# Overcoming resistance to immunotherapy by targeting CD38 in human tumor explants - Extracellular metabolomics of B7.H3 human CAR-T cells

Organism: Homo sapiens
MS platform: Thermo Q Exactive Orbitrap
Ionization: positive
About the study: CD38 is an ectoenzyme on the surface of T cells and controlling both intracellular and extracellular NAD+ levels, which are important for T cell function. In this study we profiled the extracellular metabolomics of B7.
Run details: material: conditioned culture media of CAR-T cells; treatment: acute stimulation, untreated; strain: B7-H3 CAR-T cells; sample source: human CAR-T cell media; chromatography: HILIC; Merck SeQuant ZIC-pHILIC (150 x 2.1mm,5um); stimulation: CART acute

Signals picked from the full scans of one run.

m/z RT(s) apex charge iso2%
175.098 184 6.4e5 - -
232.119 184 6.3e5 - -
177.114 184 6.2e5 - -
217.120 184 6.2e5 - -
165.077 184 6.2e5 - -
438.206 184 5.5e5 - -
180.113 184 4.8e5 - -
272.186 184 4.6e5 - -
166.061 184 4.2e5 - -
105.034 185 1.6e6 - -
123.048 185 1.3e6 - -
174.055 185 1.2e6 - -
123.070 185 8.2e5 - -
242.223 185 7.1e5 - -
228.098 185 4.8e5 - -
215.139 186 2.3e6 - -
229.155 186 1.2e6 - -
199.108 186 9.3e5 - -
123.046 186 7.4e5 - -
202.217 186 6.9e5 - -
115.050 186 5.8e5 - -
123.041 186 5.4e5 - -
199.054 186 5.0e5 - -
282.120 186 4.1e5 - -
150.059 188 8.0e5 - -
168.090 188 5.2e5 - -
283.122 188 4.7e5 - -
141.102 189 2.0e6 - -
290.069 189 1.0e6 - -
98.073 189 6.5e5 - -
176.118 189 6.2e5 - -
213.087 190 3.0e6 - -
160.061 190 2.5e6 1 11
264.108 190 1.6e6 1 -
247.174 190 1.5e6 - -
220.108 190 1.5e6 - -
330.166 190 1.0e6 - -
322.140 190 8.4e5 - -
205.097 190 6.5e5 - -
191.053 190 4.9e5 - -
195.149 190 4.0e5 - -
200.056 191 3.3e6 1 -
238.108 191 1.2e6 - -
146.981 191 9.3e5 - -
377.045 191 6.5e5 - -
261.022 191 5.7e5 - -
144.982 192 1.8e6 - -
246.097 192 1.4e6 - -
528.202 192 7.7e5 1 -
296.060 192 7.5e5 - -
211.072 192 6.3e5 - -
150.055 192 5.9e5 - -
218.083 192 5.0e5 - -
393.019 192 4.5e5 - -
235.060 192 4.5e5 - -
136.087 193 3.5e6 - -
299.070 193 1.7e6 - -
168.066 193 1.5e6 - -
399.027 193 1.4e6 1 -
121.069 193 1.0e6 - -
355.041 193 1.0e6 - -
216.087 193 8.6e5 - -
355.045 193 7.4e5 - -
218.066 193 6.4e5 - -
171.149 193 5.4e5 - -
132.066 193 5.2e5 - -
424.154 193 4.1e5 - -
225.160 193 4.1e5 - -
313.103 195 2.6e6 1 -
245.113 195 1.9e6 1 47
270.155 195 9.7e5 - -
230.102 195 9.2e5 - -
216.050 195 6.1e5 - -
267.098 195 5.4e5 - -
319.129 195 5.3e5 - -
253.082 195 5.0e5 - -
340.114 195 4.5e5 - -
206.048 196 9.2e5 - -
297.108 196 9.1e5 - -
223.108 196 4.5e5 - -
234.097 197 1.2e6 - -
266.139 197 1.1e6 - -
290.102 197 1.1e6 - -
187.225 197 4.6e5 - -
254.114 197 4.6e5 - -
269.150 197 4.1e5 - -
253.128 198 1.4e6 - -
302.123 198 7.0e5 - -
172.097 198 5.6e5 - -
280.129 198 5.6e5 - -
266.102 200 1.3e6 - -
140.071 200 1.1e6 - -
189.066 200 9.0e5 - -
187.072 201 3.8e6 - -
172.061 201 1.1e6 - -
88.076 203 1.9e6 - -
176.038 203 4.1e5 - -
259.129 204 3.3e6 - -
142.050 204 3.2e6 1 -
255.098 204 6.3e5 - -
205.127 204 5.9e5 - -
152.082 205 3.9e6 - -
181.109 205 3.8e6 - -
126.103 205 3.8e6 - -
168.113 205 3.7e6 - -
169.109 205 3.7e6 - -
125.082 205 3.7e6 - -
149.082 205 3.5e6 - -
142.098 205 3.4e6 - -
145.097 205 3.3e6 - -
85.076 205 3.1e6 - -
114.066 205 3.0e6 - -
102.066 205 3.0e6 - -
138.103 205 3.0e6 - -
141.077 205 3.0e6 - -
138.066 205 2.9e6 - -
220.119 205 2.9e6 - -
207.124 205 2.8e6 - -
150.103 205 2.8e6 - -
194.104 205 2.7e6 - -
139.087 205 2.7e6 - -
165.114 205 2.7e6 - -
144.113 205 2.6e6 - -
158.093 205 2.6e6 - -
153.077 205 2.6e6 - -
130.098 205 2.5e6 - -
123.067 205 2.5e6 - -
111.092 205 2.5e6 - -
206.104 205 2.4e6 - -
165.077 205 2.4e6 - -
175.098 205 2.4e6 - -
182.093 205 2.4e6 - -
99.055 205 2.3e6 - -
164.093 205 2.3e6 - -
116.082 205 2.2e6 - -
177.114 205 2.1e6 - -
148.087 205 2.1e6 - -
191.093 205 2.1e6 - -
221.104 205 2.0e6 - -
183.088 205 2.0e6 - -
205.109 205 2.0e6 - -
164.082 205 1.9e6 - -
195.088 205 1.8e6 - -
202.109 205 1.8e6 - -
232.119 205 1.8e6 - -
176.093 205 1.8e6 - -
187.108 205 1.8e6 - -
168.077 205 1.7e6 - -
89.071 205 1.7e6 - -
217.120 205 1.7e6 - -
223.119 205 1.7e6 - -
218.103 205 1.6e6 - -
185.103 205 1.6e6 - -
222.135 205 1.6e6 - -
213.099 205 1.6e6 - -
180.113 205 1.5e6 - -
129.102 205 1.5e6 - -
178.098 205 1.5e6 - -
196.108 205 1.5e6 - -
188.092 205 1.4e6 - -
180.088 205 1.4e6 - -
246.134 205 1.3e6 - -
129.066 205 1.3e6 - -
216.124 205 1.3e6 - -
161.082 205 1.2e6 - -
134.071 205 1.2e6 - -
248.114 205 1.2e6 - -
194.093 205 1.1e6 - -
152.093 205 1.1e6 - -
235.119 205 1.1e6 - -
150.066 205 1.1e6 - -
198.124 205 1.0e6 - -
245.150 205 1.0e6 - -
244.119 205 9.9e5 - -
177.077 205 9.3e5 - -
117.102 205 9.3e5 - -
180.077 205 9.3e5 - -
198.088 205 9.0e5 - -
135.067 205 8.5e5 - -
195.059 205 8.5e5 - -
120.056 205 8.3e5 - -
187.097 205 8.2e5 - -
214.119 205 8.2e5 - -
210.088 205 8.1e5 - -
244.154 205 7.9e5 - -
241.119 205 7.7e5 - -
276.144 205 7.0e5 - -
153.102 205 6.9e5 - -
218.140 205 6.8e5 - -
203.104 205 6.6e5 - -
265.130 205 6.3e5 - -
125.107 205 6.2e5 - -
216.069 205 6.2e5 - -
256.129 205 6.1e5 - -
228.124 205 6.0e5 - -
251.114 205 5.9e5 - -
287.124 205 5.3e5 - -
147.077 205 5.2e5 - -
224.103 205 5.1e5 - -
84.044 205 4.8e5 - -
100.039 205 4.5e5 - -
301.103 205 4.1e5 - -
326.125 207 2.2e6 - -
272.060 207 1.1e6 - -
325.129 207 4.2e5 - -
343.131 208 3.0e6 1 -
127.081 208 2.4e6 - -
269.113 208 7.2e5 - -
286.104 208 6.3e5 - -
217.071 208 5.8e5 - -
277.016 208 5.2e5 - -
430.099 208 5.1e5 - -
271.064 208 4.8e5 - -
255.034 208 4.2e5 - -
121.076 210 1.4e6 - -
128.093 210 8.8e5 - -
120.068 210 7.9e5 - -
342.134 210 7.1e5 - -
258.097 210 7.1e5 - -
165.066 210 6.7e5 - -
144.928 210 4.4e5 - -
137.082 211 2.0e6 - -
122.071 211 1.7e6 - -
151.098 211 1.4e6 - -
285.125 211 1.4e6 1 -
153.066 211 1.4e6 - -
127.126 211 1.2e6 - -
154.061 211 9.8e5 - -
155.093 211 7.6e5 - -
165.077 211 5.2e5 - -
150.066 211 4.9e5 - -
184.134 211 4.8e5 - -
319.157 211 4.5e5 - -
284.129 211 4.2e5 - -
144.066 212 8.3e5 - -
274.092 212 7.2e5 - -
185.100 212 7.0e5 - -
160.133 212 5.5e5 - -
222.097 213 3.7e6 1 -
289.103 213 1.7e6 - -
268.118 213 1.3e6 - -
171.093 213 1.2e6 - -
186.089 213 1.0e6 - -
168.085 213 8.6e5 - -
233.092 213 5.1e5 - -
134.060 214 1.9e6 - -
145.072 214 9.0e5 - -
378.149 214 6.1e5 - -
151.061 215 1.6e6 - -
127.095 215 1.1e6 - -
127.078 215 8.3e5 - -
127.097 215 6.3e5 - -
169.061 217 4.0e6 - -
202.071 217 3.9e6 1 6
242.114 217 3.2e6 1 -
123.055 217 2.1e6 - -
184.061 217 2.1e6 - -
208.061 217 4.1e5 - -
377.146 218 3.1e6 - -
187.060 218 3.0e6 - -
137.046 218 2.8e6 - -
170.072 218 2.1e6 - -
229.118 218 1.9e6 - -
245.066 218 1.6e6 - -
200.103 218 1.5e6 - -
127.124 218 1.5e6 - -
169.050 218 9.7e5 - -
127.050 218 9.5e5 - -
251.055 218 6.2e5 - -
329.080 218 6.1e5 - -
268.082 218 6.0e5 - -
120.044 218 6.0e5 - -
142.086 218 6.0e5 - -
205.064 218 5.9e5 - -
138.019 218 5.1e5 - -
121.040 218 4.6e5 - -
305.086 218 4.3e5 - -
139.039 218 4.1e5 - -
182.045 219 1.1e6 - -
73.040 219 6.2e5 - -
112.112 219 6.0e5 - -
114.068 219 5.3e5 - -
127.083 220 2.8e6 - -
145.072 220 2.4e6 - -
195.077 220 1.9e6 - -
81.045 220 1.1e6 - -
285.108 220 7.1e5 - -
113.075 220 5.3e5 - -
170.065 220 4.4e5 - -
170.073 221 3.5e6 - -
214.071 221 1.9e6 - -
118.123 221 1.3e6 - -
273.059 221 9.6e5 - -
170.140 221 8.7e5 - -
362.152 221 8.6e5 - -
170.093 221 5.7e5 - -
177.066 221 4.2e5 - -
146.027 221 4.1e5 - -
274.055 222 3.0e6 - -
135.063 222 1.1e6 - -
116.046 222 9.0e5 - -
235.069 222 7.1e5 - -
96.064 222 5.9e5 - -
170.067 222 5.6e5 - -
127.073 222 4.3e5 - -
124.076 224 3.7e6 - -
196.078 224 3.4e6 1 -
118.065 224 7.1e5 - -
106.065 224 5.2e5 - -
151.062 225 3.5e6 1 -
346.144 225 1.7e6 - -
86.060 225 1.3e6 - -
128.954 225 1.2e6 - -
195.081 225 9.3e5 - -
139.050 225 7.4e5 - -
140.107 225 7.4e5 - -
122.060 225 5.4e5 - -
283.104 226 1.3e6 - -
214.089 226 6.5e5 - -
376.142 226 4.6e5 - -
308.094 227 3.2e6 1 -
101.071 227 3.0e6 - -
111.055 227 3.0e6 - -
97.076 227 2.8e6 - -
170.091 227 2.1e6 - -
99.055 227 1.7e6 - -
102.066 227 1.1e6 - -
162.055 227 1.0e6 - -
115.087 227 9.5e5 - -
85.076 227 8.0e5 - -
103.087 227 7.3e5 - -
145.097 227 7.1e5 - -
75.055 227 6.9e5 - -
170.096 227 5.5e5 - -
116.082 227 5.1e5 - -
140.082 228 2.5e6 - -
137.082 228 2.3e6 - -
110.071 228 2.0e6 - -
136.087 228 2.0e6 - -
122.071 228 1.8e6 - -
154.098 228 1.4e6 - -
209.102 228 1.3e6 - -
163.098 228 1.1e6 - -
125.082 228 1.1e6 - -
155.093 228 1.1e6 - -
111.092 228 1.1e6 - -
181.109 228 1.0e6 - -
179.093 228 9.7e5 - -
149.082 228 9.1e5 - -
126.103 228 9.0e5 - -
139.098 228 8.6e5 - -
206.104 228 6.8e5 - -
117.066 228 6.7e5 - -
191.093 228 6.7e5 - -
232.118 228 6.5e5 - -
164.093 228 6.0e5 - -
194.104 228 5.0e5 - -
131.082 228 4.9e5 - -
151.098 229 1.8e6 - -
193.109 229 1.1e6 - -
167.093 229 9.7e5 - -
165.114 229 9.3e5 - -
138.103 229 8.9e5 - -
220.119 229 8.2e5 - -
312.130 229 8.0e5 - -
307.097 229 8.0e5 - -
195.124 229 4.4e5 - -
230.139 229 4.2e5 - -
131.034 230 1.7e6 - -
150.113 233 3.5e6 - -
127.050 233 3.3e6 - -
216.087 233 1.3e6 - -
249.124 233 1.2e6 - -
384.129 233 9.3e5 - -
434.137 233 6.8e5 - -
238.108 233 4.8e5 - -
220.082 233 4.4e5 - -
231.098 234 2.7e6 - -
124.039 234 1.3e6 - -
381.155 234 1.1e6 - -
116.071 234 1.1e6 - -
286.092 234 6.7e5 - -
222.080 234 6.1e5 - -
186.076 235 3.1e6 1 -
144.102 235 1.1e6 - -
196.064 235 1.1e6 - -
244.129 235 1.1e6 - -
410.138 235 6.9e5 - -
155.045 235 6.4e5 - -
266.066 235 5.4e5 - -
109.101 235 5.0e5 - -
197.056 235 4.7e5 - -
343.114 236 2.4e6 1 -
343.064 236 1.2e6 1 -
335.085 236 9.4e5 - -
186.113 236 6.1e5 - -
194.085 236 5.8e5 - -
188.128 236 5.6e5 - -
180.078 236 5.3e5 - -
190.071 236 4.5e5 - -
